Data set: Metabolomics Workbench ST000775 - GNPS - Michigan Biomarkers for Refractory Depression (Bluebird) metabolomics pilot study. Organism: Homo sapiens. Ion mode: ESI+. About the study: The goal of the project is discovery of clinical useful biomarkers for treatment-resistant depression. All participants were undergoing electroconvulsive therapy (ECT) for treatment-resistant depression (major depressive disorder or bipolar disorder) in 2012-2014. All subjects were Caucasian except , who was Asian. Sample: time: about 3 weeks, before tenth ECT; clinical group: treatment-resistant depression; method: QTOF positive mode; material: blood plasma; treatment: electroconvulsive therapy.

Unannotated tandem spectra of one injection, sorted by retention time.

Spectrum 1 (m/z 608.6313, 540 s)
217.0176 | 1.3
240.2724 | 1.5
268.2983 | 22.4
286.3111 | 6.2
309.2855 | 1.4
340.3589 | 8.6
340.3842 | 0.9
573.5607 | 1.1
590.6213 | 28.4
591.3684 | 2.7
591.5786 | 3.2
608.6313 | 100.0

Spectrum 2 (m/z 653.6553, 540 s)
264.2711 | 12.7
265.2715 | 21.3
266.2764 | 18.0
267.2777 | 3.9
283.2859 | 3.6
284.2880 | 3.2
633.6366 | 9.3
635.6401 | 100.0
653.6545 | 34.2

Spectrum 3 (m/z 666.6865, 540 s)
59.0636 | 12.8
109.1021 | 1.1
161.1267 | 1.3
195.0477 | 1.5
237.0815 | 1.6
278.2809 | 3.5
298.3123 | 8.8
311.2930 | 1.8
369.3539 | 35.7
370.3622 | 2.7
488.3737 | 2.3
502.8308 | 3.1
607.5791 | 4.3
630.6230 | 2.6
631.5041 | 1.7
631.5342 | 4.4
631.5616 | 1.7
648.6198 | 7.1
648.6513 | 9.0
648.6873 | 7.5
649.3976 | 1.8
649.6548 | 7.1
666.6813 | 100.0

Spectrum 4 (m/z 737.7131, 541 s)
59.0624 | 10.7
252.2706 | 4.7
264.2672 | 27.6
282.2833 | 4.1
431.2745 | 4.3
579.5312 | 10.6
614.6115 | 3.8
614.6330 | 4.5
619.5068 | 32.2
619.5527 | 3.1
632.6337 | 100.0
638.6479 | 6.9
650.6394 | 22.1
650.6681 | 6.0
702.5745 | 8.1
720.5154 | 3.3
720.5621 | 4.3
720.5920 | 6.6
737.7173 | 18.0

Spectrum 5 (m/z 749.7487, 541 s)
264.2675 | 20.9
282.2839 | 3.0
614.6237 | 8.5
632.6306 | 100.0
650.6409 | 28.3
749.7464 | 22.2

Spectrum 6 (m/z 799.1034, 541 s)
217.0174 | 58.9
411.0455 | 100.0
587.0626 | 5.8
605.0717 | 31.8
799.1073 | 15.6

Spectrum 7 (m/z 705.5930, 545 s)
59.0623 | 4.5
161.1322 | 0.9
184.0718 | 2.8
186.0739 | 0.6
264.2661 | 1.5
278.2852 | 10.5
368.3496 | 1.3
369.3501 | 7.5
369.3634 | 4.5
370.3535 | 6.5
511.4143 | 1.6
617.5369 | 0.6
645.3052 | 4.1
647.4415 | 5.9
647.4653 | 0.6
647.4956 | 1.8
687.6594 | 1.2
705.5924 | 100.0

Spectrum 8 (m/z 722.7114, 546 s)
59.0623 | 12.0
278.2821 | 1.3
318.2253 | 0.6
369.3524 | 5.6
370.3558 | 2.9
371.3598 | 1.9
397.2701 | 0.7
397.2848 | 0.6
425.3417 | 0.6
477.3824 | 1.0
579.3379 | 0.6
581.5562 | 0.6
607.5412 | 1.0
607.5699 | 2.2
623.6333 | 0.6
628.6331 | 0.8
646.6431 | 3.0
646.6617 | 1.1
664.6700 | 1.2
687.5576 | 0.5
704.6982 | 0.8
705.4989 | 2.0
705.5355 | 0.9
720.3739 | 0.9
722.7120 | 100.0

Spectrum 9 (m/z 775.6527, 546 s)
59.0616 | 10.1
97.0765 | 4.8
184.0760 | 10.1
195.0354 | 3.1
262.2493 | 5.0
445.2057 | 22.7
463.2020 | 5.3
463.2208 | 4.8
619.4954 | 3.3
658.6486 | 19.2
676.6588 | 11.0
715.4590 | 100.0
715.5078 | 3.6
716.4406 | 4.8
733.4547 | 3.6
733.4852 | 7.2
773.1534 | 4.9

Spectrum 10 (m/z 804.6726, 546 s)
100.1134 | 1.3
184.0735 | 5.1
493.4244 | 6.4
521.5029 | 1.5
531.3954 | 1.5
534.2150 | 1.1
545.4524 | 1.1
547.4783 | 3.2
573.4635 | 2.3
573.4854 | 2.6
573.5024 | 5.0
575.4989 | 11.6
577.5197 | 1.8
599.5137 | 2.4
601.4984 | 2.4
601.5183 | 5.4
621.4796 | 5.5
621.5106 | 5.2
722.5658 | 1.7
741.4744 | 1.8
744.4557 | 3.1
744.6098 | 4.0
745.4556 | 2.1
745.4717 | 1.3
745.4983 | 5.0
751.4961 | 1.8
769.6099 | 4.5
804.6700 | 100.0

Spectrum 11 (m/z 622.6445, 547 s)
264.2599 | 2.3
268.3003 | 12.6
282.2794 | 1.6
282.3171 | 10.2
286.3069 | 1.2
340.3513 | 3.5
354.3626 | 3.5
354.3824 | 1.6
371.0495 | 8.4
476.8332 | 1.5
527.2245 | 1.2
580.7278 | 1.7
604.5275 | 1.3
604.6384 | 34.6
604.6740 | 6.8
605.6228 | 2.8
622.6462 | 100.0

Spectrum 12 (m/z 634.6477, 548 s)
265.1776 | 1.2
266.1800 | 1.6
266.2831 | 20.6
284.2969 | 3.9
368.3923 | 5.5
537.4255 | 1.2
599.6239 | 0.8
616.6401 | 28.0
617.4163 | 1.3
617.5120 | 1.7
617.6260 | 1.1
632.6179 | 1.2
634.6484 | 100.0

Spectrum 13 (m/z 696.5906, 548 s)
243.2108 | 3.3
293.2114 | 12.5
311.2215 | 11.1
369.3527 | 100.0
581.5405 | 26.3
619.5039 | 5.9
678.6768 | 6.8
679.5663 | 14.8
696.5889 | 60.1

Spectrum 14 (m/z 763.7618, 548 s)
184.0730 | 7.1
264.2692 | 15.3
278.2828 | 5.1
628.6388 | 6.3
646.6449 | 100.0
664.6609 | 27.6
763.7691 | 10.1

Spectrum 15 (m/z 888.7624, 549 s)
571.4671 | 4.1
573.4836 | 9.1
575.5002 | 12.4
588.4721 | 3.1
589.4838 | 10.7
590.4826 | 10.9
591.4844 | 22.7
592.5026 | 2.7
597.4877 | 10.5
599.4985 | 5.2
600.5027 | 4.3
601.5117 | 13.1
615.4921 | 3.2
835.7103 | 3.3
853.7272 | 80.4
871.7316 | 10.3
888.7602 | 100.0

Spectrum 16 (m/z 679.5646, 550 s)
255.0944 | 2.1
297.1479 | 5.5
341.2049 | 4.3
353.2104 | 7.8
369.3535 | 2.4
370.3496 | 2.0
479.3474 | 2.2
507.3792 | 6.1
563.4471 | 10.3
565.4572 | 3.7
619.5096 | 63.6
620.5013 | 3.3
620.5261 | 5.9
637.5214 | 20.8
661.5420 | 5.9
661.6726 | 7.8
679.5619 | 100.0

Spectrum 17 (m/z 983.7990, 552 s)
429.3705 | 75.4
430.3798 | 5.6
445.3687 | 40.0
446.3706 | 2.3
503.4195 | 2.6
789.6025 | 4.2
983.7996 | 100.0

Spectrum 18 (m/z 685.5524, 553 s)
195.0338 | 5.2
215.1827 | 3.7
243.2141 | 5.8
317.2115 | 10.0
341.0313 | 11.5
369.3530 | 36.8
383.3121 | 20.3
384.3047 | 11.0
388.3880 | 3.7
411.3443 | 65.3
412.3516 | 100.0
428.3484 | 5.2
439.3687 | 3.9
439.3922 | 14.7
440.3856 | 35.7
467.3977 | 4.7
467.4124 | 12.1
467.4361 | 5.4
468.4101 | 58.8
496.4493 | 7.0
523.4675 | 11.4
524.4640 | 12.8
524.4840 | 15.4
551.4996 | 11.5
552.5056 | 77.8
580.5402 | 23.3
625.3221 | 4.7
685.5430 | 95.3

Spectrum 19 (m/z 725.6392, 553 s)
59.0632 | 17.6
195.0376 | 2.6
199.1422 | 1.2
253.1060 | 1.3
337.0454 | 1.5
542.5009 | 2.4
542.5338 | 1.9
666.4956 | 1.1
686.6210 | 1.6
686.6445 | 5.6
709.0869 | 1.6
725.6381 | 100.0

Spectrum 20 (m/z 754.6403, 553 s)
59.0636 | 4.2
88.0752 | 3.5
117.0347 | 3.4
381.3122 | 7.7
381.3615 | 5.0
399.3280 | 7.9
407.3384 | 23.6
455.3477 | 15.9
455.3750 | 7.2
481.3717 | 17.9
523.4716 | 3.6
537.4783 | 2.8
551.4899 | 5.6
551.5225 | 16.1
577.4961 | 13.5
577.5283 | 5.7
579.5056 | 2.9
639.5649 | 3.0
672.6583 | 3.1
696.6319 | 10.4
696.6583 | 3.1
696.6945 | 3.1
719.5904 | 75.9
736.7198 | 9.7
737.6152 | 8.6
754.6296 | 100.0

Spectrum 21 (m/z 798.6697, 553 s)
184.0734 | 3.3
217.0181 | 47.3
262.2540 | 5.5
411.0469 | 100.0
587.0552 | 6.0
605.0729 | 23.7
605.1063 | 3.6
738.4285 | 3.3
780.6943 | 6.4
780.7267 | 15.0

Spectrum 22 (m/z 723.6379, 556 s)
59.0626 | 10.5
217.0181 | 1.4
319.2202 | 0.8
320.2296 | 0.8
335.2262 | 0.8
366.3130 | 1.3
369.3490 | 4.1
369.3633 | 2.4
370.3488 | 14.9
371.3453 | 0.9
371.3544 | 1.3
372.3629 | 2.0
424.3544 | 1.4
607.3948 | 1.1
608.5499 | 6.5
608.5787 | 3.1
636.6822 | 2.3
646.5632 | 1.2
663.4319 | 5.1
664.6418 | 4.2
664.6663 | 1.2
688.5975 | 0.9
688.6283 | 1.2
705.6604 | 1.8
706.4825 | 0.9
706.5143 | 5.5
706.5538 | 3.1
723.6339 | 100.0

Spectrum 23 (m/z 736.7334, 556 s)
95.0848 | 4.3
179.0030 | 10.9
194.9910 | 9.4
211.2079 | 3.4
431.2657 | 3.3
431.2866 | 7.5
437.3640 | 44.6
439.3750 | 100.0
463.3821 | 15.1
465.3889 | 50.5
491.4093 | 62.3
493.4182 | 10.4
493.4531 | 5.0
519.4396 | 53.2
521.4553 | 17.7
547.4703 | 59.3
547.5168 | 4.3
575.4990 | 41.6
603.5490 | 8.9
643.6525 | 3.3
685.5150 | 4.1
700.6801 | 3.5
701.5576 | 13.6
701.5839 | 17.5
718.6733 | 7.4
718.7154 | 5.3
719.5974 | 30.8
736.7313 | 28.7

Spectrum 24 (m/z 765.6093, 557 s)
343.2605 | 3.2
580.5336 | 11.3
680.6180 | 100.0
682.6213 | 3.6
683.6298 | 12.9
703.6063 | 14.6

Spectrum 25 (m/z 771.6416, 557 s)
114.0908 | 11.0
114.1012 | 4.3
184.0765 | 9.5
195.0349 | 4.1
352.2232 | 55.6
360.3406 | 13.4
360.3566 | 7.7
370.2320 | 7.8
431.2827 | 42.6
497.4668 | 5.0
611.8813 | 11.9
640.6103 | 18.7
640.6420 | 19.7
680.6269 | 5.8
689.5767 | 7.8
711.5666 | 100.0
753.5358 | 14.2
753.5686 | 18.0
753.6127 | 8.1
771.6419 | 59.0

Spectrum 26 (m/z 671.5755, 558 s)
135.1193 | 4.1
147.1165 | 3.8
149.1372 | 3.1
161.1324 | 4.7
175.1489 | 3.6
259.2432 | 3.5
303.2352 | 4.6
367.3389 | 6.5
369.3522 | 100.0
370.3557 | 4.3
636.6022 | 21.0
654.5604 | 3.2
671.5786 | 90.5

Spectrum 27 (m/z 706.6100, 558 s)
243.2082 | 3.3
303.2327 | 3.6
360.3528 | 4.9
361.3568 | 5.7
367.3370 | 11.4
369.3510 | 100.0
641.6290 | 16.3
671.5732 | 28.4
706.6110 | 13.1

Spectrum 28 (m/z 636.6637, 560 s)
268.2992 | 20.3
282.3140 | 1.3
286.3071 | 3.7
368.3895 | 7.6
618.6481 | 35.6
634.6270 | 1.2
636.6617 | 100.0

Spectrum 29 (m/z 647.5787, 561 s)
81.0710 | 0.7
147.1150 | 1.1
149.1293 | 0.7
151.1448 | 0.6
161.1330 | 0.6
191.1441 | 0.5
233.2284 | 0.6
243.2106 | 0.6
259.0639 | 1.4
261.2125 | 0.6
273.2491 | 0.9
279.2319 | 8.1
319.2661 | 0.8
329.3254 | 0.6
345.2789 | 0.6
359.2837 | 1.2
367.3327 | 2.6
369.3497 | 13.2
371.3017 | 1.5
385.3055 | 1.0
395.3661 | 0.6
439.3487 | 1.3
441.2859 | 1.0
449.4158 | 1.6
453.1017 | 1.0
549.4643 | 1.5
645.4799 | 1.0
647.5723 | 100.0

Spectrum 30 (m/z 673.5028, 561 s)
358.3409 | 15.7
371.3660 | 3.0
638.6167 | 100.0
673.4932 | 6.1

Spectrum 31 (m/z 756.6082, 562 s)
100.1136 | 1.2
184.0729 | 2.3
337.2399 | 16.4
355.2543 | 3.1
360.3571 | 1.2
397.2875 | 1.7
469.3488 | 1.0
696.5874 | 29.0
756.6000 | 100.0

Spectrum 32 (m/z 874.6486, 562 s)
195.0376 | 6.5
217.0175 | 51.0
575.4990 | 5.0
577.5125 | 3.8
601.5161 | 6.0
680.6160 | 100.0
857.7255 | 5.1
874.6466 | 94.8

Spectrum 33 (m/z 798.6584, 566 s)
161.1321 | 3.7
217.0176 | 15.4
411.0459 | 23.6
501.3946 | 13.6
525.3928 | 19.7
527.4046 | 2.4
575.5010 | 60.0
587.0651 | 1.8
605.0706 | 6.7
798.6557 | 100.0

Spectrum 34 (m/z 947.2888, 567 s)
59.0636 | 5.3
195.0368 | 0.7
485.3720 | 0.7
780.5187 | 1.1
780.5325 | 0.7
801.6000 | 0.9
884.5108 | 0.9
887.4010 | 0.9
887.5704 | 0.9
887.6315 | 1.4
888.6795 | 0.9
911.1625 | 0.7
916.1216 | 1.0
923.7570 | 4.5
923.7869 | 1.1
944.2126 | 2.2
947.2826 | 100.0

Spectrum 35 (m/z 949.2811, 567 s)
59.0630 | 8.0
195.0368 | 0.8
640.4940 | 1.4
755.2185 | 1.1
755.6044 | 0.8
755.6335 | 1.1
828.7640 | 1.2
867.6846 | 2.0
867.7433 | 4.3
889.6287 | 1.4
905.4863 | 1.7
905.5287 | 1.7
946.7409 | 0.8
949.2776 | 100.0

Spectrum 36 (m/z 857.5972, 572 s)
59.0625 | 5.2
116.9685 | 3.9
195.0354 | 72.1
762.5028 | 7.8
774.5406 | 4.5
792.5494 | 3.2
792.5856 | 3.1
797.4460 | 2.8
797.4781 | 2.3
822.6163 | 2.7
839.6902 | 4.4
840.6611 | 2.4
857.5997 | 100.0

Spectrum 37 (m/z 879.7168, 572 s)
59.0630 | 3.9
685.5486 | 32.9
819.6001 | 1.1
862.7494 | 1.5
869.6877 | 1.4
879.7261 | 100.0

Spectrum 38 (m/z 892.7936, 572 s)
573.4831 | 2.8
575.5011 | 40.1
576.5046 | 3.1
577.5172 | 30.8
591.4935 | 3.5
592.5007 | 7.7
593.5057 | 12.5
594.5086 | 2.1
595.4682 | 1.7
595.5192 | 4.0
597.4792 | 3.4
601.5172 | 24.8
603.5300 | 32.0
604.5441 | 2.1
605.5397 | 3.9
618.5196 | 3.8
619.5201 | 5.3
839.7391 | 2.4
857.7548 | 57.4
875.6887 | 1.9
875.7255 | 1.7
875.7599 | 7.0
892.7815 | 100.0

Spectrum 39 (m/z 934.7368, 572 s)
59.0626 | 5.4
337.2776 | 8.4
599.5037 | 9.5
613.4824 | 9.9
621.4825 | 5.0
623.5029 | 100.0
625.5099 | 7.1
637.4798 | 5.6
917.7184 | 30.6
934.7368 | 69.2

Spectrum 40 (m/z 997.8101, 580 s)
167.0701 | 4.5
195.0377 | 3.1
307.3024 | 3.9
417.3674 | 4.5
427.3560 | 3.4
429.3680 | 5.6
445.3677 | 100.0
446.3690 | 11.5
485.4015 | 4.1
485.4204 | 5.1
503.4192 | 25.0
915.7011 | 6.3
921.7013 | 10.5
939.7281 | 11.3

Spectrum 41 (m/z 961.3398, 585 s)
59.0629 | 17.5
59.0704 | 10.6
88.0764 | 3.2
177.1634 | 4.6
431.3080 | 16.1
456.3151 | 11.1
457.3325 | 31.4
517.3505 | 27.5
614.5064 | 38.5
646.9925 | 17.6
649.5366 | 22.0
650.5009 | 33.0
650.5463 | 17.6
901.4384 | 46.7
944.7413 | 5.3
944.7891 | 5.3
944.8228 | 21.2
948.6734 | 5.3
948.7172 | 100.0
961.3284 | 60.4

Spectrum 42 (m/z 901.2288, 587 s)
254.3137 | 1.5
261.2416 | 1.2
595.7598 | 7.1
596.7709 | 21.2
597.4863 | 2.6
597.7770 | 21.6
598.5182 | 1.1
598.7867 | 5.7
600.4832 | 3.1
601.4998 | 1.1
611.8765 | 2.4
612.8875 | 20.9
613.8732 | 3.3
613.8941 | 1.8
644.4675 | 1.5
737.4570 | 1.6
755.5298 | 1.6
825.6964 | 1.7
866.5116 | 1.8
883.7188 | 1.3
894.3314 | 1.3
898.6268 | 0.9
898.6539 | 4.6
898.6899 | 18.7
898.7417 | 4.1
898.7698 | 1.3
899.7060 | 1.8
901.2263 | 100.0

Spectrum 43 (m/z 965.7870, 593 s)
88.0769 | 3.9
427.3561 | 1.1
429.3714 | 24.1
445.3670 | 6.0
488.4428 | 0.8
503.4318 | 1.2
598.4659 | 1.2
604.5366 | 0.8
621.4897 | 0.8
771.6441 | 10.3
877.7443 | 2.5
899.7319 | 1.3
965.7952 | 100.0

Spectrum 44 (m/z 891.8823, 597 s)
88.0766 | 10.9
575.4981 | 15.0
576.4904 | 10.5
576.5156 | 16.6
577.5159 | 43.9
578.5195 | 72.7
579.5340 | 19.9
580.5419 | 11.1
589.4854 | 11.9
591.4875 | 18.5
591.5175 | 18.5
592.4946 | 48.4
592.5399 | 7.8
603.5296 | 31.5
604.5317 | 50.6
604.5602 | 13.3
605.5497 | 18.7
606.5467 | 20.0
617.5105 | 28.6
618.5110 | 54.8
823.6705 | 9.6
823.6994 | 7.0
825.6543 | 6.6
856.7306 | 16.9
856.7882 | 15.8
856.8801 | 7.2
874.7466 | 100.0
888.8959 | 6.9

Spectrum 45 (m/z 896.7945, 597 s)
261.2211 | 5.1
262.2240 | 3.3
263.2355 | 3.3
337.2740 | 4.9
338.2789 | 3.8
548.4752 | 3.2
573.4835 | 3.7
574.4891 | 11.3
575.4911 | 10.7
577.5175 | 3.2
579.5326 | 3.7
595.4747 | 4.0
596.4741 | 14.6
597.4830 | 37.0
598.4902 | 70.0
599.4957 | 96.4
600.5056 | 64.8
601.5087 | 75.7
602.5169 | 9.2
603.5245 | 10.7
624.5079 | 4.2
625.5115 | 5.2
651.5266 | 3.0
861.7231 | 12.3
878.7277 | 3.1
879.7333 | 100.0
893.8787 | 5.1

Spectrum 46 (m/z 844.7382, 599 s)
211.2060 | 3.1
245.2270 | 3.9
261.2217 | 3.6
263.2375 | 11.1
285.2429 | 4.4
319.2628 | 3.1
337.2732 | 5.1
545.4546 | 34.2
547.4683 | 100.0
549.0038 | 4.3
549.4888 | 16.0
571.4711 | 5.5
573.4837 | 64.1
575.4998 | 6.1
599.4992 | 78.0
601.5145 | 27.2
809.6998 | 10.4
827.7075 | 65.5
842.0294 | 6.2
844.7314 | 62.5

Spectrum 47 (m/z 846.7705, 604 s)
261.2212 | 5.5
262.2260 | 5.1
263.2365 | 4.0
313.2719 | 3.1
545.4548 | 9.1
546.4594 | 28.2
547.4666 | 50.5
548.4746 | 74.8
549.4810 | 100.0
550.4906 | 63.4
551.4935 | 63.1
571.4709 | 11.8
572.4753 | 38.6
573.4810 | 54.3
574.4894 | 40.0
575.4953 | 51.6
576.5059 | 20.1
577.5106 | 23.4
599.5016 | 12.4
600.5067 | 47.1
601.5106 | 69.1
602.5204 | 13.5
603.5233 | 18.7
811.7009 | 16.1
829.7186 | 84.9
844.0248 | 6.0

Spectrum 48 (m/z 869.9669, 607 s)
233.1900 | 4.9
243.2112 | 3.5
261.2222 | 7.4
263.2355 | 3.5
313.2742 | 4.5
337.2740 | 5.6
523.4692 | 9.5
524.4727 | 13.5
565.8090 | 17.6
570.4549 | 3.4
571.4727 | 19.1
572.4798 | 3.9
573.4868 | 87.8
574.4891 | 4.4
575.5031 | 100.0
577.5183 | 5.2
596.4765 | 6.8
597.4869 | 75.3
599.5016 | 32.8
601.5092 | 9.4
602.5184 | 7.8
613.8968 | 8.5
624.5110 | 4.1
835.7274 | 5.7
852.7117 | 10.9
853.7264 | 40.4

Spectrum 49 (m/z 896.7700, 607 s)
243.2112 | 5.0
245.2267 | 4.7
261.2214 | 15.1
263.2367 | 11.4
265.2526 | 4.7
317.2476 | 6.3
319.2625 | 3.8
337.2738 | 11.5
339.2895 | 9.0
523.4484 | 4.3
525.4650 | 4.5
573.4857 | 8.5
575.5002 | 3.2
597.4825 | 71.8
599.4976 | 98.0
600.5317 | 3.3
601.1055 | 8.6
601.5125 | 69.9
603.5279 | 7.5
615.4984 | 4.2
617.5123 | 4.4
623.5004 | 3.4
625.5177 | 8.9
767.6224 | 3.2
861.7300 | 25.6
879.7367 | 100.0
893.8924 | 9.8
896.7623 | 72.2

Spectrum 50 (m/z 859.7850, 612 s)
261.2212 | 4.8
337.2730 | 5.8
339.2896 | 8.2
340.2928 | 5.2
559.4691 | 28.4
560.4721 | 52.1
561.4852 | 52.9
562.4891 | 100.0
563.5004 | 31.8
564.5039 | 57.4
572.4745 | 4.8
573.4839 | 12.1
574.4890 | 22.2
575.4985 | 6.2
576.5052 | 12.4
578.5187 | 7.3
585.4866 | 12.7
586.4849 | 29.1
587.5020 | 6.7
588.5046 | 14.2
599.4987 | 27.1
600.5041 | 69.6
601.5161 | 36.2
602.5200 | 91.0
604.5346 | 6.8
824.7184 | 10.4
841.8162 | 12.4
842.7276 | 61.3

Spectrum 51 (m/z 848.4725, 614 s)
263.2362 | 4.1
547.4719 | 24.4
548.4752 | 59.4
549.4814 | 85.0
550.4902 | 100.0
551.4931 | 87.3
552.5043 | 10.2
553.5098 | 7.8
573.4875 | 26.0
574.4904 | 69.1
575.4962 | 87.5
576.5058 | 62.5
577.5087 | 59.6
578.5220 | 5.9
579.5201 | 5.4
601.5174 | 17.7
602.5225 | 52.9
603.5258 | 57.5
605.5390 | 3.0
813.7198 | 7.5
830.7302 | 4.9
831.7317 | 32.2
846.0367 | 4.5
